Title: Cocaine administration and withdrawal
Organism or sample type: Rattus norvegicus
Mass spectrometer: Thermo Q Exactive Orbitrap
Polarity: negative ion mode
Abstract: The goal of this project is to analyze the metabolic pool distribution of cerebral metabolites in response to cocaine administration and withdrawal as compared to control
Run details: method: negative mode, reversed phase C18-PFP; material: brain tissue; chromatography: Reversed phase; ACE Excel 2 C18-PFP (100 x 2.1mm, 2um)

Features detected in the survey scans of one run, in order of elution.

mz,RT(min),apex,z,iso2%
194.1,2.63,1.9e4,-,-
755.6,2.63,1.9e4,1,-
803.7,2.63,1.1e4,1,-
411.2,2.63,9.4e3,1,-
503.1,2.63,6.5e3,-,-
796.1,2.63,6.3e3,1,-
915.6,2.64,1.4e4,-,-
610.2,2.64,1.1e4,-,-
973.2,2.64,8.7e3,1,-
502.1,2.64,6.7e3,-,-
405.1,2.64,5.2e3,1,-
916.2,2.65,1.5e4,-,-
915.3,2.65,1.3e4,-,-
973.6,2.65,1.3e4,-,-
793.2,2.65,9.9e3,-,-
334.1,2.65,8.0e3,1,-
972.8,2.65,7.5e3,-,-
424.1,2.66,3.2e4,1,-
897.7,2.66,2.0e4,1,-
349.3,2.66,5.8e3,-,-
788.4,2.66,5.4e3,-,-
789.1,2.67,8.9e3,-,-
945.3,2.67,5.9e3,-,-
342.3,2.67,5.7e3,-,-
933.7,2.68,1.5e4,-,-
271.2,2.68,1.3e4,-,-
761.0,2.68,9.2e3,1,-
570.5,2.68,8.7e3,-,-
563.1,2.68,6.7e3,1,-
562.2,2.69,2.0e4,1,12
875.5,2.69,1.9e4,-,-
236.2,2.69,1.6e4,1,-
834.4,2.69,9.1e3,1,-
352.1,2.69,5.3e3,-,-
875.0,2.70,1.7e4,-,-
373.1,2.70,9.4e3,1,-
951.1,2.70,7.5e3,1,-
940.1,2.70,5.5e3,1,-
571.3,2.71,1.4e4,1,20
917.2,2.71,1.1e4,-,-
471.3,2.71,9.8e3,1,-
522.2,2.71,6.1e3,1,-
222.6,2.71,9.6e3,-,-
846.3,2.71,7.6e3,-,-
439.3,2.71,5.7e3,-,-
800.3,2.72,3.3e4,-,-
837.1,2.72,2.7e4,1,-
814.2,2.72,2.6e4,-,-
199.4,2.72,1.7e4,1,-
355.1,2.72,1.6e4,-,-
383.2,2.72,9.3e3,-,-
338.2,2.72,7.5e3,-,-
191.2,2.72,6.1e3,-,-
828.8,2.73,3.1e4,1,-
587.9,2.73,2.4e4,1,16
436.2,2.73,1.4e4,1,23
602.0,2.73,1.0e4,-,-
851.2,2.73,9.4e3,-,-
853.2,2.73,5.6e3,-,-
304.2,2.73,5.4e3,-,-
996.7,2.74,2.2e4,1,-
859.2,2.74,6.1e3,1,-
286.2,2.74,5.3e3,-,-
378.1,2.75,2.9e4,1,-
242.2,2.75,2.6e4,1,6
380.2,2.75,1.9e4,-,-
903.7,2.75,1.0e4,1,-
467.2,2.75,9.7e3,-,-
997.1,2.75,9.6e3,-,-
655.3,2.75,7.1e3,1,-
334.1,2.75,6.5e3,-,-
780.5,2.75,1.5e4,1,-
207.0,2.75,1.5e4,-,-
230.2,2.75,1.4e4,1,-
760.1,2.75,7.4e3,1,-
460.1,2.75,5.4e3,-,-
359.2,2.76,1.7e4,-,-
498.0,2.76,1.1e4,-,-
192.1,2.76,8.3e3,1,-
372.2,2.76,8.1e3,-,-
845.3,2.76,8.0e3,-,-
846.2,2.76,7.0e3,-,-
847.3,2.76,6.2e3,1,-
944.9,2.76,6.0e3,-,-
782.4,2.76,6.0e3,-,-
710.5,2.76,5.7e3,-,-
759.4,2.76,5.2e3,-,-
444.2,2.77,1.2e4,-,-
425.3,2.77,1.1e4,-,-
894.7,2.77,5.6e3,-,-
969.1,2.78,2.3e4,-,-
969.8,2.78,7.8e3,1,-
631.3,2.78,7.2e3,1,-
520.2,2.78,6.6e3,-,-
377.2,2.79,5.5e3,-,-
388.1,2.79,9.5e3,-,-
305.1,2.79,7.0e3,-,-
370.2,2.79,5.9e3,-,-
410.3,2.80,3.0e4,1,15
839.2,2.80,1.2e4,-,-
747.6,2.80,9.4e3,-,-
736.3,2.80,9.3e3,-,-
413.3,2.80,8.1e3,-,-
362.1,2.80,5.3e3,-,-
265.1,2.81,1.3e4,1,-
862.2,2.81,1.2e4,-,-
868.6,2.81,5.9e3,-,-
263.1,2.82,1.4e4,-,-
379.2,2.82,1.2e4,-,-
904.4,2.82,7.4e3,1,-
359.1,2.82,2.3e4,-,-
997.3,2.82,2.0e4,-,-
996.5,2.82,1.6e4,-,-
750.1,2.82,9.2e3,1,-
229.1,2.82,9.2e3,-,-
381.2,2.82,8.2e3,-,-
901.3,2.82,5.7e3,-,-
749.8,2.83,1.1e4,1,29
574.2,2.83,8.6e3,-,-
746.1,2.83,8.0e3,-,-
606.8,2.83,7.4e3,-,-
810.1,2.83,6.2e3,-,-
887.2,2.83,5.9e3,-,-
522.1,2.84,1.3e4,1,-
953.2,2.84,1.1e4,1,-
515.3,2.84,8.9e3,-,-
810.9,2.84,5.4e3,-,-
397.2,2.84,5.2e3,-,-
206.0,2.85,2.3e4,-,-
354.2,2.85,1.1e4,-,-
445.2,2.85,5.2e3,-,-
950.3,2.86,7.8e3,1,-
699.1,2.86,1.5e4,1,-
300.3,2.86,8.8e3,-,-
543.2,2.86,6.4e3,1,-
796.4,2.86,6.1e3,-,-
256.2,2.86,6.0e3,-,-
281.3,2.86,5.8e3,-,-
440.1,2.86,5.8e3,-,-
283.3,2.86,5.4e3,-,-
494.9,2.87,2.3e4,1,-
350.1,2.87,1.9e4,1,21
340.3,2.87,1.7e4,1,-
263.0,2.87,1.3e4,1,-
238.1,2.87,1.2e4,-,-
465.1,2.87,1.1e4,1,-
267.2,2.87,1.1e4,-,-
388.1,2.87,1.0e4,-,-
240.2,2.87,8.7e3,-,-
899.2,2.87,8.7e3,-,-
724.4,2.87,8.4e3,-,-
437.1,2.87,8.0e3,-,-
542.1,2.87,7.1e3,-,-
729.2,2.87,6.8e3,-,-
980.4,2.87,6.6e3,-,-
657.1,2.87,5.9e3,-,-
434.3,2.87,5.7e3,-,-
929.7,2.87,5.3e3,-,-
441.2,2.88,2.4e4,1,-
842.9,2.88,2.0e4,-,-
858.6,2.88,1.5e4,1,-
330.1,2.88,1.3e4,1,-
786.0,2.88,1.2e4,-,-
947.5,2.88,1.2e4,1,-
839.0,2.88,1.2e4,-,-
424.1,2.88,1.1e4,-,-
970.3,2.88,1.1e4,-,-
497.0,2.88,1.0e4,-,-
815.2,2.88,1.0e4,-,-
626.2,2.88,1.0e4,-,-
845.1,2.88,1.0e4,1,-
638.0,2.88,1.0e4,-,-
641.0,2.88,9.5e3,-,-
298.2,2.88,9.1e3,-,-
318.2,2.88,8.8e3,-,-
332.2,2.88,8.6e3,-,-
925.6,2.88,7.6e3,1,-
888.3,2.88,7.3e3,1,-
296.1,2.88,6.7e3,-,-
547.3,2.88,6.5e3,-,-
750.7,2.88,6.1e3,-,-
906.1,2.88,6.0e3,-,-
985.8,2.88,5.9e3,1,-
535.0,2.88,5.5e3,-,-
716.9,2.88,5.3e3,-,-
439.0,2.88,5.2e3,-,-
474.3,2.88,2.7e4,-,-
841.0,2.88,2.5e4,1,-
183.1,2.88,2.4e4,-,-
641.9,2.88,1.9e4,1,29
319.1,2.88,1.7e4,1,-
859.0,2.88,1.5e4,-,-
519.2,2.88,1.4e4,-,-
860.9,2.88,1.3e4,-,-
840.0,2.88,1.2e4,-,-
979.0,2.88,1.0e4,-,-
430.2,2.88,1.0e4,-,-
829.6,2.88,9.7e3,1,-
790.2,2.88,9.2e3,-,-
914.8,2.88,9.1e3,-,-
429.3,2.88,8.9e3,-,-
857.1,2.88,8.2e3,-,-
634.2,2.88,8.2e3,-,-
624.1,2.88,8.0e3,-,-
864.8,2.88,8.0e3,-,-
415.2,2.88,7.7e3,-,-
282.2,2.88,7.7e3,-,-
894.9,2.88,7.0e3,-,-
881.0,2.88,7.0e3,-,-
998.8,2.88,6.2e3,-,-
494.2,2.88,5.8e3,-,-
664.0,2.88,5.7e3,-,-
945.2,2.88,5.3e3,1,-
983.9,2.88,5.2e3,-,-
328.3,2.89,2.5e4,1,-
658.1,2.89,1.8e4,-,-
590.9,2.89,1.2e4,-,-
386.2,2.89,9.8e3,-,-
428.2,2.89,9.5e3,-,-
981.9,2.89,7.7e3,-,-
355.3,2.89,7.6e3,-,-
204.9,2.89,7.1e3,-,-
976.1,2.89,6.6e3,-,-
456.2,2.89,6.5e3,-,-
703.3,2.89,6.2e3,-,-
551.2,2.89,6.0e3,-,-
277.2,2.89,5.9e3,-,-
941.2,2.89,5.9e3,1,-
449.1,2.89,5.7e3,-,-
625.2,2.89,5.2e3,-,-
691.8,2.90,2.2e4,1,-
639.9,2.90,1.9e4,-,-
930.6,2.90,1.5e4,1,25
636.2,2.90,1.5e4,-,-
258.2,2.90,1.5e4,1,-
479.3,2.90,1.1e4,1,-
660.4,2.90,9.1e3,-,-
848.4,2.90,8.9e3,-,-
786.7,2.90,8.9e3,-,-
639.0,2.90,7.8e3,-,-
668.1,2.90,6.7e3,-,-
540.2,2.90,6.6e3,-,-
757.3,2.90,6.2e3,-,-
344.3,2.90,5.7e3,-,-
661.9,2.90,5.6e3,-,-
856.0,2.90,5.6e3,-,-
663.2,2.90,5.3e3,-,-
356.2,2.90,5.2e3,-,-
438.2,2.90,3.2e4,1,-
302.2,2.90,2.1e4,-,-
894.1,2.90,2.0e4,-,-
636.9,2.90,1.4e4,-,-
558.8,2.90,1.3e4,-,-
831.9,2.90,1.1e4,1,-
475.3,2.90,1.0e4,-,-
958.0,2.90,9.4e3,1,-
390.2,2.90,8.5e3,-,-
735.2,2.90,8.5e3,-,-
560.8,2.90,8.1e3,-,-
559.9,2.90,8.1e3,-,-
804.2,2.90,7.7e3,1,-
457.2,2.90,7.5e3,-,-
915.9,2.90,7.2e3,-,-
518.1,2.90,7.2e3,-,-
912.6,2.90,7.1e3,-,-
965.3,2.90,6.6e3,-,-
781.3,2.90,6.6e3,-,-
858.0,2.90,6.4e3,-,-
597.2,2.90,6.4e3,-,-
943.7,2.90,6.2e3,-,-
960.9,2.90,6.1e3,-,-
896.1,2.90,5.3e3,-,-
925.2,2.90,5.3e3,-,-
444.0,2.91,2.4e4,-,-
581.2,2.91,2.0e4,1,-
583.2,2.91,1.8e4,-,-
956.7,2.91,1.6e4,-,-
272.1,2.91,1.3e4,-,-
923.0,2.91,1.3e4,-,-
383.1,2.91,1.2e4,-,-
446.0,2.91,1.1e4,1,-
560.4,2.91,1.0e4,-,-
920.1,2.91,8.5e3,1,-
425.1,2.91,7.2e3,-,-
799.1,2.91,7.0e3,-,-
758.2,2.91,6.1e3,-,-
586.2,2.91,6.1e3,-,-
477.3,2.91,5.6e3,1,-
933.6,2.91,5.2e3,-,-
466.2,2.91,5.2e3,-,-
732.0,2.92,1.7e4,1,-
783.1,2.92,1.7e4,1,-
734.0,2.92,8.3e3,-,-
988.3,2.92,7.3e3,1,-
635.2,2.92,6.2e3,-,-
911.0,2.92,6.1e3,1,-
343.2,2.92,6.0e3,-,-
575.2,2.92,5.1e3,-,-
608.0,2.93,3.7e4,1,7
270.0,2.93,3.2e4,-,-
491.0,2.93,1.9e4,1,-
849.2,2.93,9.7e3,-,-
731.2,2.93,7.3e3,-,-
293.3,2.93,7.2e3,-,-
397.4,2.93,7.1e3,-,-
605.2,2.93,1.9e4,-,-
848.9,2.93,1.1e4,-,-
628.3,2.93,9.6e3,-,-
989.9,2.93,5.3e3,-,-
460.1,2.94,5.5e3,-,-
992.7,2.94,5.3e3,-,-
654.1,2.94,5.2e3,1,-
381.9,2.95,1.9e4,-,-
747.2,2.95,1.5e4,1,-
458.1,2.95,1.0e4,-,-
766.9,2.95,8.4e3,-,-
384.1,2.95,8.3e3,-,-
977.4,2.95,7.1e3,-,-
786.0,2.96,1.5e4,1,-
601.9,2.96,1.3e4,1,-
764.9,2.96,8.7e3,1,-
604.0,2.96,8.3e3,-,-
791.5,2.96,6.7e3,-,-
884.2,2.96,7.8e3,1,-
312.1,2.96,5.8e3,-,-
422.2,2.96,5.7e3,-,-
733.4,2.97,1.5e4,-,-
735.4,2.98,1.8e4,-,-
758.1,2.98,1.4e4,-,-
666.9,2.98,8.9e3,1,-
642.4,2.98,8.5e3,-,-
737.9,2.99,3.0e4,1,-
759.2,2.99,1.2e4,-,-
849.0,2.99,9.3e3,-,-
473.1,2.99,6.4e3,-,-
398.2,2.99,5.3e3,-,-
893.0,3.00,2.2e4,1,-
287.1,3.00,1.7e4,1,-
775.3,3.00,1.5e4,1,-
241.1,3.00,1.4e4,-,-
271.1,3.00,1.3e4,-,-
892.4,3.00,1.2e4,-,-
903.4,3.00,1.2e4,-,-
242.2,3.00,7.9e3,-,-
750.2,3.00,3.0e4,-,-
377.2,3.00,2.6e4,1,-
528.3,3.00,1.6e4,-,-
770.4,3.00,9.9e3,1,-
904.0,3.00,7.5e3,-,-
934.9,3.00,7.4e3,1,-
557.2,3.00,7.3e3,-,-
397.1,3.01,1.9e4,-,-
870.8,3.01,1.2e4,-,-
856.6,3.01,6.8e3,-,-
338.3,3.01,6.7e3,-,-
374.1,3.01,6.1e3,-,-
795.1,3.01,6.1e3,-,-
796.1,3.01,5.2e3,1,-
253.1,3.02,1.5e4,-,-
471.2,3.02,1.3e4,-,-
888.3,3.02,9.0e3,-,-
372.2,3.02,8.8e3,-,-
837.2,3.02,8.0e3,1,-
933.8,3.02,6.0e3,-,-
961.3,3.03,1.4e4,-,-
465.1,3.03,1.2e4,1,18
826.7,3.03,6.7e3,-,-
827.6,3.03,6.3e3,-,-
887.9,3.03,6.2e3,-,-
921.1,3.04,2.2e4,1,-
713.4,3.04,7.0e3,1,-
309.0,3.04,8.3e3,-,-
507.4,3.04,6.2e3,1,-
845.1,3.04,5.9e3,-,-
314.2,3.04,5.1e3,-,-
373.1,3.05,1.7e4,-,-
241.1,3.05,1.2e4,-,-
395.0,3.05,5.7e3,-,-
281.2,3.05,5.7e3,-,-
283.1,3.06,2.4e4,1,25
880.1,3.06,2.2e4,1,-
840.3,3.06,5.5e3,-,-
992.2,3.07,1.1e4,-,-
224.1,3.07,9.3e3,-,-
348.9,3.07,7.3e3,-,-
530.3,3.07,7.1e3,-,-
603.4,3.07,6.1e3,-,-
558.3,3.07,6.0e3,-,-
305.2,3.07,5.5e3,-,-
439.2,3.07,5.5e3,1,-
207.0,3.07,5.3e3,-,-
982.0,3.08,1.5e4,-,-
442.2,3.08,9.1e3,-,-
656.4,3.08,6.8e3,1,-
988.4,3.09,1.2e4,-,-
989.1,3.09,1.1e4,-,-
739.4,3.10,1.6e4,1,19
803.5,3.11,1.4e4,-,-
750.2,3.11,1.0e4,-,-
771.6,3.11,9.0e3,-,-
